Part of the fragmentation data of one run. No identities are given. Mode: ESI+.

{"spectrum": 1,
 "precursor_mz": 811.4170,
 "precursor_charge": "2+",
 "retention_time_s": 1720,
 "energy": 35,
 "mz": [665.796, 666.567, 680.069, 681.025, 722.644, 736.586, 737.480, 787.837, 788.541, 793.193, 801.659, 1065.571, 1164.494, 1165.500],
 "rel": [7, 7, 42, 12, 14, 100, 20, 10, 9, 8, 6, 7, 16, 10]}

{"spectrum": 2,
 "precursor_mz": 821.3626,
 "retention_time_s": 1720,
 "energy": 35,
 "mz": [474.237, 494.194, 506.192, 627.079, 659.144, 788.540, 789.177],
 "rel": [2, 6, 25, 5, 100, 3, 11]}

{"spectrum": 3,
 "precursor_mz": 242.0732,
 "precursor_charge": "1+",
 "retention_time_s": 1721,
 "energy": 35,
 "mz": [115.941, 143.965, 147.994, 166.214, 196.249, 199.077, 201.081, 203.979, 211.126, 212.261, 214.013, 219.165, 224.166, 227.103],
 "rel": [17, 17, 22, 35, 16, 18, 100, 27, 23, 25, 27, 16, 91, 19]}

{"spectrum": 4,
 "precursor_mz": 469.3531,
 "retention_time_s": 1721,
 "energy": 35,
 "mz": [365.373, 376.849, 405.063, 413.117, 423.307, 424.957, 433.320, 434.954, 441.878, 446.063, 451.013, 452.946, 454.017, 455.108],
 "rel": [14, 16, 15, 66, 17, 35, 25, 13, 13, 15, 58, 100, 43, 20]}

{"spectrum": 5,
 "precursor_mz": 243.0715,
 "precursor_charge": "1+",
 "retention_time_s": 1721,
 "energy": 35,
 "mz": [193.188, 198.140, 199.082, 199.982, 201.073, 202.002, 213.153, 215.069, 218.036, 219.263, 222.212, 225.130, 225.981, 227.194],
 "rel": [8, 9, 15, 9, 9, 67, 7, 18, 6, 6, 6, 100, 11, 15]}

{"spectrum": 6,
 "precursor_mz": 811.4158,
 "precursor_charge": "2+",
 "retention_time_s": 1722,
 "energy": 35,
 "mz": [665.961, 666.598, 680.072, 681.041, 722.424, 723.119, 736.616, 737.558, 788.137, 793.182, 1065.497, 1164.522, 1165.525, 1221.612],
 "rel": [8, 6, 45, 11, 6, 10, 100, 14, 17, 7, 8, 15, 9, 6]}

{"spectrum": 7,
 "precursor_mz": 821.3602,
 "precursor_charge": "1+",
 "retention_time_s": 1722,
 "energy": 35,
 "mz": [446.308, 474.238, 494.166, 506.187, 627.120, 659.202, 789.129],
 "rel": [2, 2, 6, 30, 3, 100, 14]}

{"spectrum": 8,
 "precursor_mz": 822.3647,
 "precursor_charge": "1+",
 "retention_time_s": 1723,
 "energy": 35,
 "mz": [494.153, 506.233, 507.263, 627.069, 659.109, 660.133, 789.113, 790.104],
 "rel": [5, 25, 6, 3, 100, 29, 12, 4]}

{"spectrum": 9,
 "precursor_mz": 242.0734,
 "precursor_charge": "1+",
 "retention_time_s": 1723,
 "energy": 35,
 "mz": [116.052, 168.935, 171.012, 182.895, 195.977, 198.036, 198.845, 200.790, 204.008, 206.100, 214.164, 224.146, 225.169, 233.257],
 "rel": [10, 16, 10, 8, 13, 13, 11, 18, 22, 11, 8, 100, 46, 20]}

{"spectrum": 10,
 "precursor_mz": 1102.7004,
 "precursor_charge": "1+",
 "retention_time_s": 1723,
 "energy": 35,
 "mz": [339.149, 485.362, 486.224, 607.295, 608.360, 647.308, 648.438, 665.266, 666.342, 892.461, 1043.356, 1044.434, 1083.914, 1084.715],
 "rel": [7, 20, 17, 10, 7, 24, 26, 100, 87, 10, 6, 20, 11, 36]}

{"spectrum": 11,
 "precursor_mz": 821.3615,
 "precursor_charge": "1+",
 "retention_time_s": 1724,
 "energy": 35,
 "mz": [474.236, 494.212, 506.208, 627.169, 641.303, 659.115, 789.067],
 "rel": [2, 5, 27, 4, 2, 100, 14]}

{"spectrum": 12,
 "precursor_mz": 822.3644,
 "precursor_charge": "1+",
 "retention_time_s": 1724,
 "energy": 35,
 "mz": [494.154, 506.198, 627.177, 659.153, 660.153, 789.068],
 "rel": [4, 23, 3, 100, 6, 14]}

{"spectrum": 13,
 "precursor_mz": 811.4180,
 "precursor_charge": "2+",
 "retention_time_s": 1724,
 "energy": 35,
 "mz": [666.093, 680.063, 681.006, 722.628, 736.618, 737.512, 788.096, 793.190, 794.045, 801.832, 1065.548, 1164.521, 1165.554, 1221.548],
 "rel": [11, 47, 10, 11, 100, 19, 15, 7, 5, 5, 7, 16, 11, 6]}

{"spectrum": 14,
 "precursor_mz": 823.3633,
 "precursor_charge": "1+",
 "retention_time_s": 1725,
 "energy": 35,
 "mz": [494.115, 495.273, 496.310, 506.174, 507.282, 508.320, 629.110, 659.211, 660.231, 661.229, 790.484, 791.167],
 "rel": [2, 2, 3, 9, 16, 17, 4, 17, 50, 100, 6, 18]}

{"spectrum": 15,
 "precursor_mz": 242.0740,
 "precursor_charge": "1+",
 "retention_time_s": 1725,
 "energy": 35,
 "mz": [138.111, 171.115, 181.058, 195.865, 197.999, 201.080, 206.167, 214.204, 219.210, 224.147, 225.219, 227.235, 230.995, 234.754],
 "rel": [9, 13, 19, 22, 17, 40, 17, 18, 7, 27, 100, 29, 17, 15]}

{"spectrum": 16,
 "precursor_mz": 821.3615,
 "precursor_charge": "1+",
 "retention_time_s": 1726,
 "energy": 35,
 "mz": [474.223, 494.137, 506.206, 627.179, 659.110, 789.041],
 "rel": [2, 6, 26, 4, 100, 15]}

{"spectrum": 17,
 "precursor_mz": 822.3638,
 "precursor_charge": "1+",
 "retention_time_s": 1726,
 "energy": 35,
 "mz": [494.132, 506.168, 627.181, 659.121, 660.093, 789.111],
 "rel": [4, 26, 4, 100, 6, 14]}

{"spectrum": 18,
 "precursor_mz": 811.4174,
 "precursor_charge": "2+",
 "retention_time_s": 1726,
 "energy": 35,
 "mz": [666.092, 679.886, 680.568, 722.417, 723.068, 736.575, 737.472, 788.083, 793.589, 801.701, 1065.461, 1164.546, 1165.559, 1221.548],
 "rel": [11, 30, 24, 7, 9, 100, 18, 16, 8, 6, 7, 17, 10, 9]}

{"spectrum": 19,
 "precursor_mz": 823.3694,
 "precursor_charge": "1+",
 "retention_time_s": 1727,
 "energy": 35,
 "mz": [494.174, 495.223, 506.280, 507.238, 508.211, 628.061, 629.068, 659.074, 660.122, 661.145, 790.318, 791.274],
 "rel": [3, 5, 15, 18, 21, 3, 3, 18, 60, 100, 10, 18]}

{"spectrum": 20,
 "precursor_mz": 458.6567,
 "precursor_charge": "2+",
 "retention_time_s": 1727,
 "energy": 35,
 "mz": [264.895, 315.292, 385.041, 396.133, 406.475, 411.993, 414.252, 417.165, 426.140, 430.044, 439.931, 441.906, 442.831, 450.079],
 "rel": [14, 19, 21, 14, 14, 17, 18, 15, 26, 17, 100, 100, 62, 21]}

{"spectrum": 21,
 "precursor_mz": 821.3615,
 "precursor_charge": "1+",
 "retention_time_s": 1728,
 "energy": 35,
 "mz": [474.263, 494.238, 506.211, 627.126, 659.168, 789.097],
 "rel": [2, 6, 27, 4, 100, 15]}

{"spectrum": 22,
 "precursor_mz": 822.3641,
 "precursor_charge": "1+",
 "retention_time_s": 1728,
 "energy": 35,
 "mz": [494.111, 506.183, 627.141, 659.128, 660.090, 789.118, 790.233],
 "rel": [4, 26, 4, 100, 6, 15, 2]}

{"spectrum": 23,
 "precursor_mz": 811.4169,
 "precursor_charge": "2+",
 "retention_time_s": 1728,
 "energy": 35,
 "mz": [666.079, 680.061, 681.066, 722.671, 736.597, 737.629, 787.783, 788.463, 793.221, 1065.410, 1066.421, 1164.558, 1165.557, 1221.588],
 "rel": [13, 49, 10, 11, 100, 13, 7, 14, 8, 6, 4, 16, 10, 6]}

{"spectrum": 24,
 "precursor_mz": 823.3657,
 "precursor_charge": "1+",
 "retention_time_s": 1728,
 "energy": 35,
 "mz": [494.107, 495.051, 496.197, 506.172, 507.185, 508.142, 628.143, 629.135, 659.317, 660.141, 661.108, 789.473, 790.223, 791.103],
 "rel": [4, 6, 2, 14, 28, 12, 4, 5, 37, 100, 87, 4, 23, 24]}

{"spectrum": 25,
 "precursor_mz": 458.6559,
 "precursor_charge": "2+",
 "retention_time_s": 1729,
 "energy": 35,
 "mz": [361.650, 372.160, 412.010, 413.157, 414.949, 416.797, 422.242, 428.113, 440.082, 441.926, 443.021, 444.064, 449.498, 515.594],
 "rel": [9, 14, 36, 12, 11, 15, 9, 9, 100, 49, 75, 11, 13, 14]}

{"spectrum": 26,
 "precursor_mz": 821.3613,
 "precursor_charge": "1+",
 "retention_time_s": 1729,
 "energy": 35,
 "mz": [494.174, 506.155, 627.254, 659.058, 789.127],
 "rel": [5, 26, 5, 100, 20]}

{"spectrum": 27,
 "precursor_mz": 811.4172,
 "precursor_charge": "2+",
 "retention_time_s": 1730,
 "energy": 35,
 "mz": [665.765, 666.559, 680.113, 681.018, 722.616, 736.586, 737.472, 787.854, 788.579, 793.183, 801.761, 1164.552, 1165.544, 1221.508],
 "rel": [7, 8, 42, 9, 12, 100, 18, 10, 11, 7, 7, 15, 10, 6]}

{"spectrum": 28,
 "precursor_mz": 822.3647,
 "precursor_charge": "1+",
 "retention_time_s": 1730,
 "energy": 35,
 "mz": [494.215, 506.228, 507.290, 627.244, 628.253, 659.155, 660.115, 789.197, 790.232],
 "rel": [5, 24, 7, 7, 3, 100, 28, 25, 11]}

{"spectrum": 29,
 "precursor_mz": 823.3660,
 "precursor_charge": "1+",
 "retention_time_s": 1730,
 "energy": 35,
 "mz": [475.180, 495.265, 496.308, 506.154, 507.153, 508.172, 627.179, 628.275, 629.353, 659.219, 660.116, 661.119, 790.317, 791.279],
 "rel": [3, 4, 4, 12, 22, 17, 4, 9, 4, 25, 66, 100, 26, 34]}

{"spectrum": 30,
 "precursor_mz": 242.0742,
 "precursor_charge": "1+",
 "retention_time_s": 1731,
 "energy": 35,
 "mz": [102.110, 167.992, 171.023, 188.169, 198.020, 200.942, 204.023, 208.183, 213.968, 219.892, 222.094, 224.198, 225.249, 232.923],
 "rel": [12, 18, 17, 15, 13, 37, 24, 21, 11, 28, 10, 100, 74, 17]}

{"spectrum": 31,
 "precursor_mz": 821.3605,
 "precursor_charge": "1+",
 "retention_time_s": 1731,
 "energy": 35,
 "mz": [494.125, 506.133, 627.185, 659.106, 789.099],
 "rel": [5, 25, 9, 100, 23]}

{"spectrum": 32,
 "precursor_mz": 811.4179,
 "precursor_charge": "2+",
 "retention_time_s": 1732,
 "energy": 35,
 "mz": [665.792, 666.594, 680.099, 680.993, 722.601, 736.579, 737.485, 787.976, 788.644, 793.127, 801.751, 1065.470, 1164.570, 1165.608],
 "rel": [7, 6, 44, 9, 12, 100, 21, 12, 8, 7, 6, 6, 17, 12]}

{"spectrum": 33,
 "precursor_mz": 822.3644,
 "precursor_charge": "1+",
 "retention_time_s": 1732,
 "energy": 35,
 "mz": [494.125, 495.196, 506.153, 507.171, 627.279, 628.303, 641.283, 659.170, 660.126, 789.222, 790.268],
 "rel": [5, 3, 25, 12, 13, 6, 2, 100, 65, 38, 28]}

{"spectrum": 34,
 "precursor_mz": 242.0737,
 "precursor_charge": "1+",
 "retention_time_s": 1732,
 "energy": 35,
 "mz": [109.130, 182.215, 185.079, 201.070, 204.060, 205.997, 208.069, 212.179, 214.099, 220.952, 221.795, 224.238, 230.079, 234.791],
 "rel": [20, 21, 19, 45, 36, 47, 23, 48, 24, 64, 52, 100, 63, 25]}

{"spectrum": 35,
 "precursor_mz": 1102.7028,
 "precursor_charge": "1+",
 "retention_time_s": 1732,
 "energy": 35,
 "mz": [485.255, 486.215, 607.319, 647.346, 648.352, 665.236, 666.340, 892.428, 893.367, 971.439, 1043.578, 1044.494, 1083.652, 1084.666],
 "rel": [20, 20, 14, 33, 23, 100, 76, 11, 7, 8, 14, 21, 13, 43]}

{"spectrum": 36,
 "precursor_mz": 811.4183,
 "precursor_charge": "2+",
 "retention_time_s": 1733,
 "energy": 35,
 "mz": [665.827, 666.589, 680.038, 681.044, 722.378, 723.209, 736.589, 737.482, 787.860, 788.566, 801.744, 1164.555, 1165.530, 1221.547],
 "rel": [7, 9, 48, 9, 7, 8, 100, 21, 9, 10, 7, 16, 10, 7]}

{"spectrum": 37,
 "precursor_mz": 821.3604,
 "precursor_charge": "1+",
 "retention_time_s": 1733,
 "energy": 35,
 "mz": [494.203, 506.193, 627.277, 641.336, 659.056, 789.227],
 "rel": [4, 26, 11, 3, 100, 31]}

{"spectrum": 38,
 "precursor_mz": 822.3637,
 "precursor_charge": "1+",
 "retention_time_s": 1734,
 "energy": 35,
 "mz": [494.279, 506.221, 507.211, 627.177, 628.258, 659.098, 660.103, 789.299, 790.257],
 "rel": [3, 24, 6, 9, 4, 100, 31, 24, 15]}

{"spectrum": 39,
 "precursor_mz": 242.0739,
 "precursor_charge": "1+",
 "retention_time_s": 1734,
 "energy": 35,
 "mz": [156.194, 162.116, 200.925, 204.130, 205.933, 214.117, 220.191, 221.061, 222.962, 224.127, 225.213, 226.858, 230.241, 232.900],
 "rel": [20, 15, 35, 38, 15, 57, 40, 26, 34, 100, 52, 17, 26, 21]}

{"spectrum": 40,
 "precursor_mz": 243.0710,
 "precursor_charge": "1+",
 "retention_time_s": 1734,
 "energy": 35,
 "mz": [171.995, 173.167, 186.046, 189.191, 198.886, 201.996, 212.013, 214.102, 215.095, 216.121, 222.047, 225.147, 234.283, 235.156],
 "rel": [6, 6, 6, 8, 21, 50, 11, 7, 10, 10, 10, 100, 17, 16]}

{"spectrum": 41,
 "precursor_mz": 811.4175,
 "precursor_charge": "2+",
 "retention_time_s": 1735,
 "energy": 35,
 "mz": [666.037, 680.109, 681.027, 722.430, 723.118, 736.357, 737.066, 788.135, 793.190, 801.730, 1065.549, 1164.510, 1165.577, 1221.603],
 "rel": [18, 75, 13, 11, 11, 100, 89, 24, 9, 10, 13, 24, 14, 11]}

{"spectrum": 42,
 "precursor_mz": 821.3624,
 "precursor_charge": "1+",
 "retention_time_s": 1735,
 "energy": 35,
 "mz": [494.255, 506.262, 627.165, 641.300, 659.126, 789.231],
 "rel": [4, 27, 10, 2, 100, 24]}

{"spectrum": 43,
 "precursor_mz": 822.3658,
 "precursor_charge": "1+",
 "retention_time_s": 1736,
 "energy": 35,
 "mz": [494.089, 495.286, 506.189, 507.302, 627.232, 628.152, 659.095, 660.068, 789.229, 790.231],
 "rel": [3, 2, 28, 12, 9, 5, 100, 70, 21, 15]}

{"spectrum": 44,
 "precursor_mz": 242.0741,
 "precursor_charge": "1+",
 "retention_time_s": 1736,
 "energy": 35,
 "mz": [128.976, 167.996, 176.080, 186.217, 192.961, 195.966, 200.082, 201.116, 204.114, 205.977, 214.107, 218.221, 224.097, 234.207],
 "rel": [25, 20, 18, 26, 22, 20, 40, 68, 52, 19, 47, 31, 100, 21]}

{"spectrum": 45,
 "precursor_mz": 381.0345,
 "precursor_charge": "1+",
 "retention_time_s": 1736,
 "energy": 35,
 "mz": [311.970, 312.981, 340.002],
 "rel": [41, 100, 4]}

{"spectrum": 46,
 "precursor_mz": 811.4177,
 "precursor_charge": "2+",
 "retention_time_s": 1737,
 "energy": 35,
 "mz": [665.755, 666.540, 680.080, 680.973, 722.693, 736.578, 737.499, 788.113, 793.219, 801.647, 1065.491, 1164.571, 1165.589, 1221.548],
 "rel": [7, 9, 46, 8, 14, 100, 21, 17, 6, 7, 7, 15, 10, 7]}

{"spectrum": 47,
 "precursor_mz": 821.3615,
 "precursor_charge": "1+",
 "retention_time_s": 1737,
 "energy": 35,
 "mz": [494.060, 506.238, 627.184, 641.285, 659.211, 788.745, 789.385],
 "rel": [2, 27, 6, 3, 100, 5, 14]}

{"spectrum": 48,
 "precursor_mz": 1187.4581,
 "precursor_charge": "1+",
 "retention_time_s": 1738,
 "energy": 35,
 "mz": [363.094, 610.985, 647.253, 688.740, 689.381, 733.022, 835.047, 954.388, 955.239, 996.376, 997.200, 1040.598, 1041.269, 1101.327],
 "rel": [11, 19, 30, 35, 100, 18, 17, 20, 57, 30, 60, 15, 44, 27]}

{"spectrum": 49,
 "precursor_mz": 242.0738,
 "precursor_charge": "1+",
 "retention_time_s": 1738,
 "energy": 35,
 "mz": [95.065, 140.001, 167.885, 173.950, 186.159, 196.059, 201.076, 204.130, 212.077, 214.021, 215.027, 221.020, 223.808, 224.998],
 "rel": [10, 12, 11, 11, 16, 27, 54, 56, 19, 100, 13, 49, 32, 12]}

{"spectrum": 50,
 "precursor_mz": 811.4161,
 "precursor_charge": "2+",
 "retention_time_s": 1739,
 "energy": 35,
 "mz": [666.020, 680.078, 681.055, 722.338, 723.217, 736.310, 736.924, 737.532, 788.125, 793.681, 801.832, 1164.509, 1165.528, 1221.587],
 "rel": [30, 95, 25, 15, 14, 100, 91, 30, 30, 15, 16, 29, 21, 12]}

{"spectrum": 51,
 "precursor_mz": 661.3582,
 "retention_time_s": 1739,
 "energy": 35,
 "mz": [197.215, 211.257, 251.210, 253.208, 255.272, 271.294, 465.369, 483.148, 501.187, 519.215, 617.282, 629.308, 642.584, 643.474],
 "rel": [2, 2, 4, 100, 4, 11, 2, 4, 4, 30, 41, 4, 3, 5]}

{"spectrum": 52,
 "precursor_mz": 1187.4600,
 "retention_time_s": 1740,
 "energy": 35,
 "mz": [363.018, 611.054, 647.370, 689.240, 733.080, 835.229, 953.059, 954.340, 955.268, 996.458, 997.177, 1040.497, 1041.186, 1101.221],
 "rel": [6, 12, 16, 100, 9, 8, 6, 11, 37, 12, 37, 7, 32, 23]}

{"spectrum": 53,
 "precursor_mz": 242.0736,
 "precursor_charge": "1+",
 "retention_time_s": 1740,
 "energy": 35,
 "mz": [124.133, 157.016, 182.965, 185.164, 195.987, 198.172, 203.999, 206.077, 206.993, 213.826, 219.221, 221.072, 222.266, 230.019],
 "rel": [14, 24, 17, 10, 20, 19, 20, 21, 24, 64, 9, 100, 10, 19]}

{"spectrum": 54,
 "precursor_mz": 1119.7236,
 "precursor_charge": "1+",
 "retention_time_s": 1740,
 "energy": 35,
 "mz": [640.990, 726.261, 737.818, 822.934, 830.781, 850.135, 853.209, 942.783, 949.089, 989.467, 1083.712, 1101.631, 1103.807, 1110.367],
 "rel": [81, 64, 30, 43, 42, 47, 44, 85, 61, 24, 44, 44, 100, 45]}

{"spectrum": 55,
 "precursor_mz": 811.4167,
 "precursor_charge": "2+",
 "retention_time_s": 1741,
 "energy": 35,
 "mz": [666.095, 679.846, 680.501, 722.680, 736.624, 737.584, 788.105, 793.276, 793.994, 802.040, 1065.490, 1164.528, 1165.505, 1221.561],
 "rel": [12, 25, 29, 13, 100, 15, 18, 5, 6, 6, 6, 15, 10, 5]}

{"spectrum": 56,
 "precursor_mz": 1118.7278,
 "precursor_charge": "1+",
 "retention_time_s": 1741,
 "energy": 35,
 "mz": [399.082, 400.152, 495.181, 566.214, 701.509, 711.249, 760.150, 782.421, 823.718, 926.518, 1074.572, 1091.445, 1101.208, 1102.312],
 "rel": [15, 6, 7, 14, 72, 56, 52, 14, 22, 16, 13, 56, 100, 9]}

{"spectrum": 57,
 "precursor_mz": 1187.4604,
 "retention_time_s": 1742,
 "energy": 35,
 "mz": [611.180, 647.284, 688.700, 689.388, 733.085, 774.979, 835.097, 954.659, 955.396, 996.253, 997.132, 1040.526, 1041.216, 1101.231],
 "rel": [19, 27, 27, 100, 18, 9, 10, 17, 54, 15, 62, 15, 55, 28]}

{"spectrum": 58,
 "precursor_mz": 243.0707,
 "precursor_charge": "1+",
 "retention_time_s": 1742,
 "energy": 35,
 "mz": [102.131, 141.162, 159.102, 197.092, 199.158, 200.029, 201.068, 202.068, 212.066, 214.065, 215.133, 225.163, 233.985, 234.876],
 "rel": [12, 7, 12, 7, 41, 12, 22, 45, 10, 19, 20, 100, 7, 13]}

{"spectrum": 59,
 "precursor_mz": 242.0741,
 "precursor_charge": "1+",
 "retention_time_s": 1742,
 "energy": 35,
 "mz": [176.031, 199.066, 200.928, 204.004, 206.018, 213.080, 214.027, 218.903, 221.232, 221.947, 224.143, 225.179, 225.971, 233.815],
 "rel": [15, 20, 86, 41, 18, 31, 100, 15, 61, 18, 95, 23, 19, 30]}

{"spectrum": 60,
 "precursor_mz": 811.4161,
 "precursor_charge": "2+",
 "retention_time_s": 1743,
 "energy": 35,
 "mz": [666.085, 680.102, 681.031, 722.461, 723.100, 736.309, 737.014, 788.187, 793.634, 801.700, 1065.475, 1164.531, 1165.584, 1221.544],
 "rel": [22, 78, 9, 14, 10, 79, 100, 31, 11, 10, 10, 25, 17, 9]}

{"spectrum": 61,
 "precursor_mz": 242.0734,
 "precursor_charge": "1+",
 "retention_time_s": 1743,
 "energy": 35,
 "mz": [113.922, 134.031, 183.034, 196.160, 200.983, 204.134, 206.018, 213.827, 216.099, 218.108, 219.859, 224.128, 225.134, 233.011],
 "rel": [11, 12, 17, 34, 56, 71, 14, 100, 12, 10, 11, 62, 11, 32]}

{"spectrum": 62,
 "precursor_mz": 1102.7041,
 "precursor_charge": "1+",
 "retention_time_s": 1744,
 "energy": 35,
 "mz": [485.365, 486.376, 607.149, 608.330, 647.272, 648.364, 665.305, 666.271, 892.395, 893.552, 971.383, 1044.256, 1083.688, 1084.543],
 "rel": [23, 15, 10, 7, 25, 20, 78, 100, 9, 7, 7, 30, 10, 45]}

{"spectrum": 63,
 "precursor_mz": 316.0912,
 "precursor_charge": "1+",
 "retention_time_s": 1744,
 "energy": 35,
 "mz": [244.158, 256.083, 261.067, 268.195, 270.050, 271.829, 273.215, 274.148, 275.135, 277.175, 288.107, 297.739, 300.064, 300.960],
 "rel": [38, 53, 59, 35, 30, 29, 100, 36, 89, 48, 73, 72, 34, 70]}

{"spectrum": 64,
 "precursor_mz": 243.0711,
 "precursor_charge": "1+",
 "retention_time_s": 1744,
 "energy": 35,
 "mz": [147.017, 173.126, 184.979, 187.177, 197.171, 199.032, 201.041, 202.029, 215.266, 222.118, 225.034, 234.138, 234.831, 235.742],
 "rel": [7, 6, 6, 8, 17, 10, 11, 65, 7, 7, 100, 6, 11, 6]}

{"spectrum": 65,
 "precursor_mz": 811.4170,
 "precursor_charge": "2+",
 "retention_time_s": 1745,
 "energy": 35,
 "mz": [665.764, 666.615, 680.081, 681.055, 722.655, 736.578, 737.571, 788.152, 789.084, 793.184, 801.705, 1065.469, 1164.539, 1165.542],
 "rel": [7, 8, 48, 11, 13, 100, 15, 19, 4, 7, 6, 7, 15, 10]}

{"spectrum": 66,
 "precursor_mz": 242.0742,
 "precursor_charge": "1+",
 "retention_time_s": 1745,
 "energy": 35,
 "mz": [101.900, 130.057, 168.016, 177.937, 183.234, 196.136, 197.951, 200.228, 201.004, 204.091, 206.117, 214.100, 221.058, 224.211],
 "rel": [15, 13, 11, 13, 13, 22, 18, 28, 38, 29, 13, 100, 28, 66]}

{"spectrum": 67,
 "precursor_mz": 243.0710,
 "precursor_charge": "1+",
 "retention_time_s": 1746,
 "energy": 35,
 "mz": [82.953, 183.107, 196.801, 199.120, 202.076, 212.140, 221.999, 225.039, 226.251, 229.032, 230.953, 234.222, 235.194, 235.871],
 "rel": [9, 16, 13, 16, 47, 7, 41, 100, 8, 7, 11, 8, 13, 13]}

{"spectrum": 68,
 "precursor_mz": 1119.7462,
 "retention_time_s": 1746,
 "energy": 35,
 "mz": [429.006, 520.105, 521.934, 577.439, 670.377, 701.049, 721.519, 766.588, 943.560, 963.634, 1004.614, 1020.904, 1029.196, 1101.762],
 "rel": [53, 63, 55, 33, 35, 100, 54, 91, 62, 39, 44, 51, 80, 73]}

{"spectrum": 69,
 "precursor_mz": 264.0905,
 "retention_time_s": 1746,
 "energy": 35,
 "mz": [217.895, 235.955, 249.074, 250.013, 259.819],
 "rel": [3, 7, 100, 3, 3]}

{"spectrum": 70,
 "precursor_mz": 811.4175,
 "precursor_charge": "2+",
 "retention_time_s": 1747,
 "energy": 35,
 "mz": [666.084, 680.043, 680.893, 722.577, 736.321, 737.022, 787.825, 788.545, 793.731, 801.718, 1065.446, 1164.542, 1165.539, 1221.507],
 "rel": [24, 73, 10, 22, 90, 100, 14, 19, 10, 10, 12, 30, 14, 9]}

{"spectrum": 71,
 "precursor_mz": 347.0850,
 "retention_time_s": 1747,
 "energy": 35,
 "mz": [258.932, 301.097, 310.274, 314.385, 318.059, 328.151, 329.193, 338.276],
 "rel": [3, 5, 14, 4, 2, 100, 8, 3]}

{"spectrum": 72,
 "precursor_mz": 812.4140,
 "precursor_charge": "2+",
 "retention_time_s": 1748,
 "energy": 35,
 "mz": [667.077, 680.724, 681.541, 722.960, 723.648, 737.188, 737.995, 788.917, 789.610, 794.535, 802.642, 1165.544, 1166.542, 1223.583],
 "rel": [11, 46, 10, 7, 10, 100, 24, 17, 8, 7, 9, 9, 12, 6]}

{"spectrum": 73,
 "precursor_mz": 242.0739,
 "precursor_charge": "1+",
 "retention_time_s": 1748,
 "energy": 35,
 "mz": [123.163, 152.141, 165.985, 172.979, 183.992, 190.234, 196.101, 197.072, 197.970, 198.976, 204.000, 213.940, 233.050, 235.068],
 "rel": [11, 14, 9, 10, 13, 15, 19, 9, 40, 10, 16, 100, 8, 57]}

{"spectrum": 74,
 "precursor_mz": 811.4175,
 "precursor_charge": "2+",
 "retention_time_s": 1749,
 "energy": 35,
 "mz": [666.390, 680.082, 681.019, 722.363, 723.066, 736.592, 737.511, 788.146, 793.252, 801.753, 1065.468, 1164.584, 1165.582, 1221.541],
 "rel": [7, 47, 12, 7, 9, 100, 24, 15, 10, 6, 6, 16, 8, 7]}

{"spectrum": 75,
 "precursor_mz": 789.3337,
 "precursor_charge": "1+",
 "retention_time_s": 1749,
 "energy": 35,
 "mz": [606.235, 632.317, 634.269, 635.267, 636.209, 667.151, 668.236, 695.246, 713.227, 721.198, 739.328, 753.221, 757.246, 771.148],
 "rel": [5, 3, 5, 22, 28, 92, 100, 6, 3, 5, 8, 15, 66, 6]}

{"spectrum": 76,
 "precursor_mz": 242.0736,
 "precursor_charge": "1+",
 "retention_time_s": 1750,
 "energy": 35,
 "mz": [173.147, 177.854, 195.961, 198.238, 199.103, 200.834, 203.950, 206.188, 210.041, 214.025, 221.048, 224.070, 225.096, 234.285],
 "rel": [9, 11, 21, 29, 15, 66, 11, 16, 11, 100, 44, 47, 13, 25]}

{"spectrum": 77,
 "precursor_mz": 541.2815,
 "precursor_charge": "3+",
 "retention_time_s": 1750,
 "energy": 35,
 "mz": [491.400, 497.894, 509.772, 525.646, 680.133, 736.563, 737.389],
 "rel": [14, 5, 10, 5, 4, 100, 7]}

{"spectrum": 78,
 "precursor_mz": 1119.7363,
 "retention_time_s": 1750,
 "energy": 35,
 "mz": [662.879, 667.328, 738.238, 957.206, 1013.771, 1016.030, 1017.576, 1033.289, 1040.667, 1081.126, 1086.023, 1101.720, 1102.536, 1103.708],
 "rel": [66, 26, 35, 28, 43, 100, 52, 26, 35, 17, 63, 49, 18, 68]}

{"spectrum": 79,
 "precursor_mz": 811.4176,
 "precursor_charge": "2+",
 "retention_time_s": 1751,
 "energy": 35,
 "mz": [666.061, 680.098, 681.064, 722.656, 727.720, 736.296, 737.012, 788.106, 793.577, 801.752, 1065.509, 1164.543, 1165.577, 1221.611],
 "rel": [24, 90, 14, 27, 8, 100, 95, 34, 12, 11, 12, 34, 14, 11]}

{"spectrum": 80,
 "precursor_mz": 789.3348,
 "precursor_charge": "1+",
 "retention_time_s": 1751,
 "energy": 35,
 "mz": [606.199, 631.196, 632.218, 634.229, 635.274, 636.240, 667.161, 668.211, 695.306, 721.227, 739.314, 753.136, 757.278, 771.294],
 "rel": [5, 4, 6, 5, 22, 28, 93, 100, 6, 5, 9, 21, 66, 7]}

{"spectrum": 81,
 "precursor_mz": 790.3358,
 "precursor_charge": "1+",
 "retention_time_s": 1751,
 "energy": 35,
 "mz": [634.410, 635.389, 636.316, 637.358, 667.215, 668.302, 669.254, 739.261, 753.257, 754.225, 757.205, 758.192, 771.430, 772.388],
 "rel": [5, 17, 24, 14, 57, 100, 45, 5, 10, 9, 45, 37, 5, 4]}

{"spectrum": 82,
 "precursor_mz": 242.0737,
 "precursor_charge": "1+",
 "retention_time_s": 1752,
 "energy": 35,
 "mz": [88.006, 144.081, 168.102, 201.142, 204.013, 204.998, 205.891, 214.050, 221.209, 224.048, 225.065, 225.804, 229.015, 229.987],
 "rel": [10, 11, 9, 33, 21, 12, 12, 51, 20, 100, 12, 12, 11, 22]}

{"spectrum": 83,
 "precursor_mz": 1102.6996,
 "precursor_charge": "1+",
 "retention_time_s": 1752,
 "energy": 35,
 "mz": [339.337, 485.249, 486.266, 504.303, 607.268, 647.307, 648.308, 665.253, 666.256, 892.402, 1043.339, 1044.440, 1083.645, 1084.611],
 "rel": [9, 19, 23, 9, 10, 33, 19, 100, 74, 10, 8, 20, 17, 33]}

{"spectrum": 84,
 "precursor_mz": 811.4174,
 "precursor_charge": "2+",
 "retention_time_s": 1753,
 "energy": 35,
 "mz": [666.119, 680.096, 681.057, 722.640, 736.387, 737.079, 788.080, 793.222, 801.752, 1065.439, 1164.554, 1165.552, 1221.540, 1222.577],
 "rel": [21, 81, 10, 22, 100, 88, 26, 13, 12, 11, 28, 16, 11, 8]}

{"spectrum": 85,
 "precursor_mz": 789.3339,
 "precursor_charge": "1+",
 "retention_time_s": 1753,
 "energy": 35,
 "mz": [606.215, 631.234, 632.315, 634.360, 635.349, 636.272, 667.130, 668.209, 695.260, 721.246, 739.293, 753.111, 757.210, 771.252],
 "rel": [5, 3, 4, 5, 23, 28, 89, 100, 6, 5, 8, 21, 61, 7]}

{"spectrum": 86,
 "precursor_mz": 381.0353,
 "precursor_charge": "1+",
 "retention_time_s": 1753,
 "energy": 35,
 "mz": [311.913, 312.939, 340.050],
 "rel": [31, 100, 3]}

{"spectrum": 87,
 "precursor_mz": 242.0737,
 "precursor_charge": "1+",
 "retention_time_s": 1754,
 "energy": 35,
 "mz": [87.956, 157.156, 183.185, 185.138, 196.237, 199.156, 200.244, 201.072, 203.954, 214.099, 218.947, 225.211, 226.166, 233.031],
 "rel": [25, 34, 79, 38, 45, 38, 31, 100, 67, 55, 47, 75, 28, 46]}

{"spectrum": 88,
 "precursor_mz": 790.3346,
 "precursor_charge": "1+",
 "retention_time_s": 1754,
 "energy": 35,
 "mz": [605.866, 635.301, 636.241, 637.335, 666.515, 667.243, 668.264, 669.268, 739.321, 753.133, 754.185, 757.295, 758.271, 772.231],
 "rel": [5, 13, 28, 12, 7, 46, 100, 42, 4, 9, 10, 46, 31, 4]}

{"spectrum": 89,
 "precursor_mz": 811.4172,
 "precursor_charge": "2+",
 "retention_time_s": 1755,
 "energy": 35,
 "mz": [666.024, 680.107, 681.072, 722.584, 736.567, 737.487, 787.788, 788.534, 793.128, 801.678, 1065.455, 1164.544, 1165.531, 1221.595],
 "rel": [12, 47, 7, 11, 100, 19, 9, 11, 9, 6, 7, 17, 13, 7]}

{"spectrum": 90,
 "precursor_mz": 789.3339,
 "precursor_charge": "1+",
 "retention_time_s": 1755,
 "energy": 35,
 "mz": [632.218, 634.329, 635.377, 636.343, 667.141, 668.251, 695.179, 713.170, 721.278, 739.332, 753.227, 756.682, 757.343, 771.242],
 "rel": [5, 5, 23, 31, 90, 100, 6, 4, 5, 8, 17, 6, 66, 5]}

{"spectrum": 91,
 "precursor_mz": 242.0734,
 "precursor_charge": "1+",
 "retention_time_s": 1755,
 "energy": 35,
 "mz": [87.895, 132.853, 157.141, 166.935, 185.129, 198.085, 200.928, 204.065, 207.214, 210.202, 214.143, 221.036, 224.167, 224.994],
 "rel": [21, 23, 15, 15, 14, 26, 100, 37, 15, 14, 31, 31, 64, 38]}

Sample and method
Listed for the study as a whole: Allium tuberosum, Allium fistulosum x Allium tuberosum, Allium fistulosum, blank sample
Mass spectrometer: LTQ-FT (Thermo Fisher Scientific)
This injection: tissue: leaf; cultivar: Nakamidori; organism: Allium fistulosum x Allium tuberosum
Dataset: Comaparaive metabolite analysis of three Allium species
Accession: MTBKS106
